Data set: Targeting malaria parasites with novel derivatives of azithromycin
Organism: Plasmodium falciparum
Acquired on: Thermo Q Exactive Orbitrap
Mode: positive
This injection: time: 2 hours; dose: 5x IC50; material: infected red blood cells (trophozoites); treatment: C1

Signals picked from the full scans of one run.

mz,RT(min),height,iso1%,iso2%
310.243,16.42,3.0e4,-,-
346.047,16.42,2.9e4,-,-
215.129,16.42,2.8e4,-,-
212.068,16.42,2.7e4,-,-
176.894,16.43,8.6e4,-,-
688.410,16.43,3.7e4,-,-
446.762,16.45,1.5e5,-,-
294.855,16.45,9.6e4,-,-
430.787,16.45,7.8e4,-,-
312.827,16.45,6.0e4,-,-
702.651,16.45,4.5e4,-,-
738.620,16.45,3.4e4,-,-
838.584,16.45,3.4e4,-,-
740.607,16.45,3.1e4,-,-
892.512,16.47,2.5e4,-,-
582.694,16.48,1.1e5,-,-
604.675,16.48,4.1e4,-,-
682.668,16.48,3.8e4,-,-
227.221,16.48,3.5e4,-,-
130.966,16.48,3.1e4,-,-
704.648,16.48,3.1e4,-,-
224.100,16.48,2.9e4,-,-
150.113,16.48,2.8e4,-,-
111.044,16.48,2.6e4,-,-
340.331,16.50,5.8e4,-,-
468.743,16.50,5.7e4,-,-
227.213,16.50,3.6e4,-,-
584.689,16.50,3.4e4,-,-
642.628,16.50,2.9e4,-,-
302.899,16.50,2.9e4,-,-
484.717,16.51,8.3e4,-,-
227.139,16.51,4.1e4,-,-
688.595,16.51,3.9e4,-,-
231.185,16.51,3.5e4,-,-
492.302,16.51,2.7e4,-,-
448.761,16.53,4.1e4,-,-
720.623,16.53,3.9e4,-,-
212.078,16.53,3.8e4,-,-
606.662,16.53,3.5e4,-,-
486.716,16.53,2.8e4,-,-
